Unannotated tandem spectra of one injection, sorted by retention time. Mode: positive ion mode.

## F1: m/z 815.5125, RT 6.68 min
m/z = 166.0824 193.1132 200.9460 259.9109 289.2547 313.1132 349.2419 381.1399 388.2128 392.1558 543.0382 548.3475 616.2548 634.7355 686.8100 798.4547 812.5302 815.5137
norm. int. = 48 52 47 45 46 57 50 48 45 54 62 50 46 49 45 46 46 999

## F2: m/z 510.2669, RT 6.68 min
m/z = 123.1267 156.0313 166.1260 167.1047 194.1101 199.1669 201.0616 210.1117 220.9310 244.0566 281.0713 310.1622 311.1711 312.2052 371.1621 441.2645 444.1959 510.2680
norm. int. = 35 34 35 42 34 38 34 35 39 34 35 137 62 40 40 41 33 999

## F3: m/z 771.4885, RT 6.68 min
m/z = 98.0983 107.9655 111.0413 165.0632 226.9529 343.2131 347.8893 369.2284 444.1623 498.3257 563.0740 642.2789 660.8103 730.0561 754.8265 755.3132 767.5045 771.4871
norm. int. = 50 43 40 52 51 39 40 40 40 43 40 38 41 44 42 42 43 999

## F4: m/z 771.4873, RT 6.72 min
m/z = 213.0913 268.0979 291.1306 305.2216 307.2172 311.1159 313.1231 325.1612 327.0876 330.2157 391.2334 420.7059 505.1990 507.2140 511.1075 525.3559 587.2563 771.4830
norm. int. = 101 83 152 88 106 108 86 83 108 86 98 101 85 88 103 85 88 999

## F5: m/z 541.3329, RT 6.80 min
m/z = 105.0652 117.0704 130.0743 143.0813 157.1003 159.1194 171.1107 183.1152 187.0737 193.0951 205.1187 211.1060 229.1591 242.1076 247.1127 270.3136 315.1302 541.3351
norm. int. = 61 66 56 78 85 51 55 76 66 62 66 60 64 72 66 158 102 999

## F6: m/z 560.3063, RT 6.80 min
m/z = 155.0854 182.1147 209.1385 217.1194 225.1225 271.1711 289.1551 291.1268 293.1488 301.1050 309.1140 309.3454 310.1251 311.1288 327.1244 353.2473 355.2701 504.2737
norm. int. = 126 157 116 112 142 178 335 109 148 114 999 110 255 123 353 114 118 112

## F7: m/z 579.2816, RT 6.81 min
m/z = 133.0993 151.1112 214.0544 215.1055 248.0402 249.1068 293.1454 301.1350 307.0991 309.1157 310.1192 312.1208 315.1288 327.1230 328.1285 329.1596 499.3885 514.0914
norm. int. = 47 46 47 52 46 47 46 211 78 999 247 49 52 251 59 48 86 62

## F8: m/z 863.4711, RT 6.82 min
m/z = 288.9197 289.1430 293.1505 294.1470 311.1406 316.1243 368.8728 401.2210 463.3317 487.1445 541.3453 593.3061 593.4178 594.3199 595.3231 596.0825 611.3144 860.5547
norm. int. = 90 102 426 151 95 114 99 95 93 121 93 999 92 690 248 92 116 116

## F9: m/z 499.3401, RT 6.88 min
m/z = 119.0860 158.9642 173.0795 211.0918 235.0287 259.1748 295.1748 310.0673 315.1359 367.0468 368.0534 369.0456 370.0518 371.0414 421.1762 438.0959 497.3435 499.3411
norm. int. = 32 47 33 34 35 32 55 31 31 196 68 143 37 44 34 42 39 999

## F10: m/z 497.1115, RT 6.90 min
m/z = 148.9729 170.0786 171.0142 233.1117 267.0949 289.0573 290.0618 367.0454 368.0461 369.0437 370.0445 385.0618 387.0533 427.0663 429.0670 437.0799 438.0886 439.0903
norm. int. = 76 50 82 50 52 84 61 999 272 773 113 155 122 59 53 158 86 98

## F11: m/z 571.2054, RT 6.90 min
m/z = 115.0763 123.1131 149.1026 161.0551 183.0611 245.1267 247.2000 259.0542 290.1889 308.1770 315.1370 364.2005 442.0078 465.1186 468.2098 500.2143 555.1901 571.2014
norm. int. = 32 34 37 32 41 37 44 33 33 33 47 39 34 33 37 38 34 999

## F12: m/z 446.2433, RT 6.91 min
m/z = 178.0736 191.1045 192.1100 219.0265 231.1390 274.0811 294.0974 309.1105 316.8812 319.9531 339.1465 341.1763 352.1891 357.1666 379.2878 388.2823 437.1841 446.2433
norm. int. = 128 102 130 100 118 104 98 138 122 104 104 94 112 158 126 108 94 999

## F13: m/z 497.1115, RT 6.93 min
m/z = 133.1037 151.0351 159.0887 163.0632 220.1415 226.9502 261.0603 263.7135 289.0579 307.0722 311.1822 367.0464 368.0511 369.0440 385.0579 428.0694 479.3170 497.1171
norm. int. = 133 154 175 137 154 175 133 133 215 170 133 999 198 826 204 137 135 151

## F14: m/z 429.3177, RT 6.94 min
m/z = 105.0734 123.1179 145.1023 161.1336 163.0008 168.0603 179.1749 197.0936 226.9435 243.1647 300.9424 311.2898 312.2926 315.1196 345.1238 367.1931 427.2422 429.3143
norm. int. = 204 166 182 182 210 169 182 191 200 179 163 335 166 169 169 200 182 999

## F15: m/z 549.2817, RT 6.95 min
m/z = 152.0565 214.9639 239.1721 245.1898 251.0993 267.0015 277.0951 286.1559 292.0745 309.1080 344.3129 355.1369 391.2658 448.1898 481.1062 489.2668 546.3951 549.2861
norm. int. = 263 170 182 170 159 162 196 191 182 165 159 162 182 196 219 271 280 999

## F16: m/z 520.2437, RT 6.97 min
m/z = 133.1017 157.0199 202.0422 215.1011 225.1069 239.2337 315.1295 325.2302 342.8990 451.1978 453.9468 461.3464 473.0902 517.3448 517.3816 518.3746 518.4282 520.2455
norm. int. = 248 166 166 146 189 146 236 146 141 144 149 166 141 163 335 225 146 999

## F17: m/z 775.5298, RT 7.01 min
m/z = 123.1156 158.9651 288.9229 315.1382 366.3225 386.8843 414.8203 416.8495 421.2536 421.9033 424.3474 447.2419 486.9377 609.8239 715.5397 724.7899 773.5128 775.5369
norm. int. = 157 167 144 142 126 114 126 121 114 180 144 142 162 111 121 152 139 999

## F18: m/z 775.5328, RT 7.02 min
m/z = 135.0023 204.0126 217.0900 245.0614 335.1125 341.2023 393.2397 420.9060 456.3234 466.0594 473.3358 489.1619 496.3514 573.0864 641.3148 772.4014 773.5094 775.5384
norm. int. = 210 180 171 158 155 168 149 149 152 152 155 186 277 155 180 168 192 999

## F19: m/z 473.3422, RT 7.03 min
m/z = 105.0586 107.0841 109.1181 155.1052 161.0956 173.0766 174.0546 175.1380 195.0286 213.1668 226.9106 234.1139 333.2061 347.1467 407.2544 407.8169 417.2148 473.3471
norm. int. = 183 127 141 121 123 139 121 121 169 146 127 134 123 114 130 139 123 999

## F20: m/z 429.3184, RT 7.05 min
m/z = 96.0199 133.0968 158.9659 161.1286 179.1378 189.0852 199.1442 218.0618 227.9552 233.0798 269.2300 279.2056 295.1534 311.2807 338.1947 356.1936 367.1772 429.3187
norm. int. = 65 65 69 92 74 64 65 71 66 66 69 65 61 80 78 62 84 999

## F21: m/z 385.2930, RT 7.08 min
m/z = 98.9793 125.0599 156.1780 185.9866 199.0489 199.0714 208.0148 209.1272 214.0485 226.8659 283.1170 288.1319 297.2087 315.1943 317.1548 321.1154 342.0194 385.2875
norm. int. = 126 119 116 109 143 107 124 109 109 129 116 129 150 119 141 112 133 999

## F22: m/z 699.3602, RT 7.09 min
m/z = 129.9858 183.1259 226.9508 235.0925 273.1037 295.1602 318.1440 337.1615 373.2026 419.2582 427.2176 495.3129 503.3356 549.0552 661.4131 662.4587 697.3947 699.3582
norm. int. = 43 49 50 43 53 39 49 45 79 45 48 45 43 48 40 42 51 999

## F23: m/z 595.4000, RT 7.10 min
m/z = 105.0652 177.1216 219.1210 252.8711 267.0139 279.2421 293.1429 317.1533 325.1353 353.1164 380.1414 423.2162 504.1619 528.9889 530.2576 593.3011 593.3602 595.3953
norm. int. = 182 163 147 152 155 166 141 233 182 160 152 163 166 152 182 513 193 999

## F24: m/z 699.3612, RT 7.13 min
m/z = 169.0991 244.1402 288.9201 289.1730 315.1339 317.1508 318.1476 329.1413 337.2400 355.2776 371.2652 421.3227 429.1614 430.9072 643.3527 650.3530 697.4169 699.3569
norm. int. = 119 156 151 134 122 188 183 175 134 156 136 136 139 124 134 146 263 999

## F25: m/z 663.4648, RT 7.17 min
m/z = 129.9948 181.0043 194.9396 273.1068 295.1463 321.9000 349.1816 351.1965 354.2240 377.1785 385.1812 441.3387 455.2568 456.3530 468.5116 600.1698 661.4401 663.4642
norm. int. = 243 145 200 163 181 191 166 148 148 227 258 141 154 203 141 151 148 999

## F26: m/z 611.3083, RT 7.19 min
m/z = 148.9559 159.1212 200.9499 207.0910 251.0858 253.0860 317.1398 319.1689 341.2093 400.8771 451.2946 474.2103 498.3109 533.2490 548.2712 571.3338 578.2811 611.3034
norm. int. = 73 73 94 97 91 84 87 132 108 84 76 75 84 79 81 79 91 999

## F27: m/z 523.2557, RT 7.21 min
m/z = 187.0706 205.0142 300.1246 303.1317 309.1489 319.1618 323.1471 344.0164 385.1161 386.1009 410.1952 413.8795 440.3356 450.8508 455.3583 456.2761 506.7922 523.2532
norm. int. = 21 17 23 23 22 50 21 18 20 23 20 19 19 19 17 18 19 999

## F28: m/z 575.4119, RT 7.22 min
m/z = 109.0994 135.0557 139.0745 197.1408 200.9538 204.9002 234.1502 238.9651 239.2236 288.8410 288.9182 333.0859 364.2460 379.3962 396.2404 443.1005 480.0399 575.4116
norm. int. = 75 89 72 76 72 70 75 86 77 73 75 72 70 89 73 82 73 999

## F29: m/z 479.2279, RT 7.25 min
m/z = 107.0822 123.0450 137.0917 156.0413 169.1200 203.1014 221.1677 226.9589 228.1447 242.9168 243.9415 246.9973 267.1184 301.2228 393.2442 418.2650 430.1644 479.2283
norm. int. = 37 43 39 56 42 38 46 50 40 35 57 39 47 37 43 36 43 999

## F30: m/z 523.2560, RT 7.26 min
m/z = 145.1025 161.1313 185.0054 199.1444 220.9398 242.0243 251.0613 281.0980 297.1779 299.1367 344.2277 355.1617 385.1655 409.2013 465.2914 485.3977 505.3302 523.2542
norm. int. = 165 159 182 168 161 155 180 174 165 251 182 159 153 161 168 161 170 999

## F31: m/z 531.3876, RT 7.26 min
m/z = 177.0557 203.1723 210.1271 223.0898 269.0964 297.1744 319.1570 325.0254 354.8842 377.1831 385.1874 403.0127 403.9970 434.1901 486.2882 496.3372 529.3513 531.3867
norm. int. = 67 59 92 101 74 86 72 68 62 55 55 94 56 57 77 60 55 999

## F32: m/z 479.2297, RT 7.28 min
m/z = 109.1035 243.0623 253.1053 269.1907 271.0453 276.8593 277.1442 315.1267 315.2362 317.0764 323.1046 343.1882 365.1130 421.1143 421.1511 433.3894 442.3263 479.2286
norm. int. = 109 73 78 95 95 78 92 83 81 73 98 87 98 107 107 80 81 999

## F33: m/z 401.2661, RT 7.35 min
m/z = 113.0975 129.0188 131.0819 132.0017 140.1707 181.1064 186.1060 189.1237 194.9400 203.1780 214.9346 263.0356 281.1813 283.2710 295.2699 297.1263 307.8947 399.3069
norm. int. = 191 103 113 111 158 113 105 140 109 135 117 88 94 111 129 88 96 999

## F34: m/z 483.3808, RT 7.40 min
m/z = 106.0305 145.1099 147.1162 151.9738 167.0792 193.1078 203.1102 233.1047 236.9674 251.1593 253.1915 285.2175 303.8680 395.2245 405.1657 407.2516 481.2780 483.3815
norm. int. = 71 102 54 104 60 64 70 60 69 56 53 81 87 92 70 62 68 999

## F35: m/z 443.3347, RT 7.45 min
m/z = 130.0630 134.0998 163.1131 180.1568 185.1001 217.0580 220.9427 231.0971 267.0857 301.0949 317.0944 367.1927 369.1784 395.2317 407.3272 427.2672 429.2277 443.3331
norm. int. = 125 153 118 148 128 111 121 125 167 118 111 106 101 138 125 111 155 999

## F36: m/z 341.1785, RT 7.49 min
m/z = 93.0722 97.9669 98.9794 107.0878 111.9822 119.0862 131.0935 162.1385 165.0180 183.0331 193.0526 205.0619 215.0574 229.0741 251.0929 287.1332 293.1573 341.1791
norm. int. = 282 217 231 238 362 276 258 224 334 341 344 258 231 320 248 217 224 999

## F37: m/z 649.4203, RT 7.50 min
m/z = 109.0997 121.0642 161.0936 307.0262 309.1012 345.1776 347.1956 348.1971 349.2022 359.2169 374.3018 377.2377 383.2335 423.1436 463.1566 514.1281 567.0912 649.4200
norm. int. = 25 25 26 27 25 49 999 323 117 70 26 30 26 26 26 26 26 29

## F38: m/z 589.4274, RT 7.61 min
m/z = 120.0893 121.1034 211.0599 212.9405 227.0638 267.0662 289.1425 325.2585 333.2683 337.2659 342.2145 368.0818 451.3084 456.9279 463.2230 519.2210 587.2080 589.4263
norm. int. = 151 120 127 145 120 131 116 127 174 136 127 147 118 125 134 136 111 999

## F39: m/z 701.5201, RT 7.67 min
m/z = 165.0530 184.0674 189.0855 197.9667 226.9528 294.9351 329.1035 362.9211 363.1844 369.2056 378.9169 380.3323 439.3187 484.2937 515.1345 567.9205 639.8705 701.5173
norm. int. = 169 141 135 129 284 217 127 138 138 152 135 169 124 135 160 146 135 999

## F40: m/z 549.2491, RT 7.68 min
m/z = 97.0997 158.9639 189.1297 239.0894 262.9235 277.9278 299.0204 309.1401 347.2001 355.1252 379.3943 476.2263 521.2584 522.2493 534.2569 546.4103 546.4908 549.2542
norm. int. = 81 88 78 78 77 84 80 78 87 87 91 100 250 268 82 91 93 999

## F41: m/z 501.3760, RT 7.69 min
m/z = 90.9789 152.0402 158.9635 163.1336 226.9569 227.9590 279.1966 293.1542 294.9152 299.1547 299.1925 345.1191 369.3211 373.0904 414.4771 435.1995 454.2827 501.3749
norm. int. = 94 83 144 110 103 90 88 97 171 85 79 90 83 88 103 77 86 999

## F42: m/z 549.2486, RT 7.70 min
m/z = 134.9977 137.1358 226.9556 251.1965 262.9191 273.1037 293.1779 299.1948 311.1864 315.0596 347.0727 450.2896 475.2517 481.3515 521.7404 547.2287 547.3450 549.2495
norm. int. = 105 93 104 94 104 94 218 93 149 105 98 107 124 100 94 96 134 999

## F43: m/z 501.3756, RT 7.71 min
m/z = 149.0727 158.9637 206.1159 212.8764 219.9083 228.9598 243.0530 299.1888 321.2292 333.1408 353.2621 372.3282 372.8429 396.1578 403.1842 463.8109 499.3250 501.3761
norm. int. = 113 135 137 113 97 106 115 407 128 93 117 104 135 104 102 95 106 999

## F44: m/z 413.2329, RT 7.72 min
m/z = 129.9690 133.1010 135.1223 147.1130 188.9813 242.0925 243.0950 244.0976 260.1021 277.1989 295.1937 301.1049 302.1053 313.1976 313.2203 323.1824 367.2906 413.2328
norm. int. = 165 84 106 84 390 999 165 144 127 82 84 818 118 153 90 88 161 242

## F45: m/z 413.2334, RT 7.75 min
m/z = 93.0747 129.0684 155.0853 171.1185 175.0590 188.9902 203.1436 221.0904 223.1370 235.1443 242.0915 301.1076 313.2038 321.1470 331.2106 353.2621 385.2141 413.2364
norm. int. = 381 406 368 443 387 387 362 368 374 350 999 886 562 362 487 393 356 374

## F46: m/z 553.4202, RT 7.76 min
m/z = 128.0845 135.0462 142.0902 145.0831 159.1967 204.0097 253.1021 262.9287 277.1342 299.1963 300.1950 301.2050 331.2146 349.2094 359.2234 387.2636 413.0423 551.2751
norm. int. = 187 135 151 145 151 135 140 316 154 999 390 137 156 151 162 140 137 132

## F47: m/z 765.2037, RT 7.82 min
m/z = 105.9606 116.0515 265.0305 288.9191 301.9385 302.9388 303.9357 305.9290 414.0638 414.1603 415.0691 416.0619 417.0610 418.0559 455.1168 457.0932 467.3321 482.3587
norm. int. = 30 69 38 43 999 74 328 35 950 27 188 447 83 59 28 26 26 39

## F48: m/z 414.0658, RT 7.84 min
m/z = 107.9675 116.0512 118.0499 131.0839 139.0065 143.0811 148.0247 150.1217 191.1128 257.1103 287.1929 301.9380 303.1907 303.9284 304.9448 347.1895 349.2109 353.2581
norm. int. = 142 999 130 164 113 195 120 142 123 149 219 185 118 120 118 154 140 116

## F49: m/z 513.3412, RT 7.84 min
m/z = 175.1511 176.9705 206.1728 211.1462 227.9518 293.1664 302.9309 325.2614 341.1579 342.1512 357.1290 401.2280 453.2883 474.1542 479.3253 491.1443 510.5607 513.3410
norm. int. = 66 48 56 66 78 48 49 59 60 58 48 49 52 53 48 51 48 999

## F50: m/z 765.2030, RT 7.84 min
m/z = 236.1645 268.9456 301.9370 302.9330 303.9373 304.2278 305.2466 349.2057 413.2240 414.0609 415.0659 416.0577 442.2296 481.3669 482.3656 483.3670 628.1974 763.4719
norm. int. = 146 127 532 116 618 121 127 138 149 999 280 594 168 331 146 118 112 121

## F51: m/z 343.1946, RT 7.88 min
m/z = 95.0841 105.0660 111.9888 117.0724 119.0142 119.0836 133.0347 153.0202 175.0036 177.0531 181.0551 187.0761 193.0498 195.0729 211.0621 224.0695 243.2193 343.1931
norm. int. = 108 123 120 161 151 99 113 156 100 132 120 108 155 100 172 134 124 999

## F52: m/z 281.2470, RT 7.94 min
m/z = 93.0688 95.0885 103.0575 105.0711 107.0849 109.0616 109.1004 119.0853 121.1013 123.1159 124.1223 136.1216 137.0962 137.1306 142.0761 147.1147 149.1344 161.1322
norm. int. = 206 171 179 921 190 168 345 999 534 291 171 171 187 366 182 630 294 278

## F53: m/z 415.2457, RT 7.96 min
m/z = 125.1321 126.1350 131.0905 139.1501 149.0958 150.1003 150.1246 151.1114 175.1250 177.1247 215.1771 269.1098 273.2170 290.1126 313.2117 385.1996 386.2432 399.3261
norm. int. = 395 215 143 139 999 348 141 230 159 348 135 165 554 206 243 139 132 143

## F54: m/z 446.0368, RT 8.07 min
m/z = 116.0515 117.0545 135.1136 139.0349 144.8844 145.0977 161.1313 175.0382 206.9742 211.1380 230.9563 313.2188 329.1647 333.9136 341.2139 376.2174 426.3177 444.3300
norm. int. = 999 160 110 104 112 106 120 110 106 116 106 108 108 160 122 106 144 138

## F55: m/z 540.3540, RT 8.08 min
m/z = 144.0663 155.0980 166.0881 188.0988 200.9529 201.9543 227.9584 283.9514 336.9290 397.2246 405.2986 429.2815 446.0349 457.2088 463.2931 497.2910 519.2937 540.3578
norm. int. = 97 80 101 91 210 88 83 91 139 86 128 79 83 79 89 86 79 999

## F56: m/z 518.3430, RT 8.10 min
m/z = 107.9627 136.1105 176.9529 177.1171 200.9549 226.9541 253.8542 313.1104 318.2305 339.2889 419.2191 421.1610 435.8125 449.1790 479.1317 481.3254 482.4045 518.3418
norm. int. = 98 100 142 114 115 131 100 97 102 97 114 100 98 98 100 110 134 999

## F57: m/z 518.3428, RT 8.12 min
m/z = 111.1191 130.9455 158.9691 265.8713 265.9589 275.9867 313.1278 313.2096 381.2027 435.8163 439.8104 447.2976 453.2734 480.3126 505.3172 515.3566 516.4234 518.3458
norm. int. = 40 41 40 39 54 42 39 63 52 46 46 43 39 46 39 41 44 999

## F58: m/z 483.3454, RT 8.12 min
m/z = 109.0956 125.0980 161.1265 190.0915 190.9816 221.1504 269.1329 275.2039 285.0598 286.2371 325.1049 349.2150 401.3404 417.2285 421.0014 441.2904 481.2960 483.3455
norm. int. = 23 26 23 23 28 24 29 25 27 25 27 24 30 26 24 29 28 999

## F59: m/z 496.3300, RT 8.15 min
m/z = 150.1269 177.1007 226.9468 242.0863 249.0880 288.9197 291.1256 292.1367 305.1387 317.1181 363.1843 413.2089 437.2311 447.2126 453.3192 476.4551 493.2183 496.3305
norm. int. = 40 43 280 41 45 40 55 57 40 46 43 39 50 40 40 46 40 999

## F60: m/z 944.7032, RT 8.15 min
m/z = 375.2222 419.3363 453.2090 483.2328 483.3459 484.3485 485.3464 486.3501 487.0111 571.1881 605.2127 615.2523 636.2507 637.2328 639.2380 719.0955 770.8494 942.6042
norm. int. = 36 37 42 40 999 210 126 39 42 43 37 39 43 106 54 41 38 40

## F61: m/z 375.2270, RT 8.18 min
m/z = 105.0697 116.0545 120.0830 125.1136 128.9875 156.1411 157.1000 165.0686 179.0824 181.0908 182.0958 197.1210 286.1833 295.2056 333.1638 362.1908 363.1966 373.2248
norm. int. = 749 223 227 246 174 170 197 204 185 284 999 284 189 178 185 757 647 174

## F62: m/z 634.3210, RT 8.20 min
m/z = 109.1017 122.0382 145.1049 171.1214 200.9460 219.1332 226.9537 283.2477 320.1107 321.2440 363.2224 364.2322 499.1970 561.2129 562.2299 581.2444 619.2377 634.3242
norm. int. = 156 139 132 121 121 135 286 139 116 149 414 125 128 423 251 225 163 999

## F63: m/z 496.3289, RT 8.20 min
m/z = 109.0248 158.9622 188.0988 226.9534 259.0998 307.0922 342.2221 351.2607 363.2244 366.1488 366.2402 387.0687 425.1886 451.1946 453.3360 465.6996 474.7971 494.4751
norm. int. = 433 891 449 624 466 399 466 749 966 399 425 408 458 449 999 524 441 399

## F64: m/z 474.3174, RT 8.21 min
m/z = 101.0791 106.0344 137.0590 167.0866 200.9543 201.9570 221.1770 250.1789 270.9046 313.1093 315.1517 339.2606 377.3026 471.3666 472.2623 472.3645 472.7657 474.3157
norm. int. = 45 36 39 44 97 36 49 41 59 35 37 41 43 66 42 73 45 999

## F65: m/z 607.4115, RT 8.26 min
m/z = 126.0613 200.9510 226.9426 234.0781 249.0935 321.0839 333.2108 334.1524 335.2155 351.2209 402.8817 405.1674 501.3297 515.3447 548.2411 550.2717 591.3599 607.4132
norm. int. = 42 44 44 55 45 43 42 42 40 68 41 39 43 211 43 53 45 999

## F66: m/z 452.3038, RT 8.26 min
m/z = 140.1450 171.0175 200.9490 217.1229 233.7402 253.1061 315.1347 331.2121 393.2330 409.2784 411.1946 413.2820 414.0432 415.0036 434.9084 450.2501 450.4049 452.3062
norm. int. = 128 66 66 69 73 62 65 63 77 70 67 59 78 59 66 67 89 999

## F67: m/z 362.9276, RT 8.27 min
m/z = 149.1314 158.9630 159.0817 161.0835 209.0469 211.1499 221.0437 263.0780 279.2096 301.2129 303.2127 304.2220 307.1797 334.2433 343.2357 347.2182 361.2390 361.2679
norm. int. = 267 982 363 295 341 295 295 250 267 999 284 289 267 272 267 250 534 329

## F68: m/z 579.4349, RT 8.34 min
m/z = 105.0715 109.1009 111.0832 143.0886 173.1306 179.1140 192.1188 197.1339 200.9516 209.1321 223.1384 237.1227 251.1752 301.2085 302.2107 344.2573 377.2527 563.3856
norm. int. = 161 300 144 161 183 159 151 351 149 216 146 195 161 999 336 166 211 223

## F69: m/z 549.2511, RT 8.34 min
m/z = 111.0476 295.1947 371.2234 371.3232 421.2293 476.2221 477.2224 478.2263 488.1992 491.2249 503.2443 504.2505 521.2516 522.2600 523.2614 534.2194 535.2285 549.2500
norm. int. = 47 74 49 48 70 126 107 64 54 58 364 120 255 119 57 86 71 999

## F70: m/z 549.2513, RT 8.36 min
m/z = 169.1199 200.9881 211.1003 234.1720 301.2019 323.2157 427.3413 474.1984 476.2177 477.2386 503.2401 504.2468 505.2443 507.2306 521.2522 522.2612 547.3967 549.2492
norm. int. = 67 70 70 86 65 66 74 81 298 133 287 70 78 67 294 188 70 999

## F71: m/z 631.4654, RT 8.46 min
m/z = 119.0839 121.1056 212.1514 226.9509 267.1379 274.1213 275.2692 288.9268 327.2257 328.2351 343.8624 344.2426 347.2586 380.1808 454.2646 548.4641 612.1709 631.4675
norm. int. = 118 106 149 178 120 133 110 112 999 149 114 124 160 114 114 106 120 106

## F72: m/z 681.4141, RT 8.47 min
m/z = 274.1480 315.2160 381.2957 435.2432 450.2853 469.2759 509.3024 522.3284 527.3141 528.3207 529.3195 589.3472 603.3790 604.3839 621.3906 622.3807 663.4092 681.4136
norm. int. = 20 20 25 19 34 19 24 19 135 51 24 58 55 21 21 22 32 999

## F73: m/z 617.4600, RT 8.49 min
m/z = 123.1179 129.0732 134.0792 147.1208 157.1271 239.9636 306.2753 339.2023 374.1859 391.2435 410.1803 439.1099 440.3118 518.1017 528.3033 539.2511 583.3718 617.4606
norm. int. = 34 43 36 32 33 33 37 34 31 35 33 34 34 49 33 38 34 999

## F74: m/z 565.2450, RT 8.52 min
m/z = 135.1183 200.9461 203.1725 226.9496 239.1660 241.1089 270.2013 284.2267 326.1640 472.8522 503.2437 507.2063 521.2578 522.2620 523.2974 525.2204 537.2635 565.2444
norm. int. = 87 105 101 410 91 101 148 101 106 87 347 94 319 164 94 91 145 999

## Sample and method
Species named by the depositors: Scleractinia
MS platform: maXis
Preparation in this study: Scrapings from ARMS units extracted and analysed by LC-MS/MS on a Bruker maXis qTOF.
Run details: setting: coral reef with pH gradient, Papua New Guinea; material: ARMS unit scrapings; method: maXis qTOF LC-MS
Dataset: Papua New Guinea pH gradient ARMS
Tags: marine, coral, ARMS
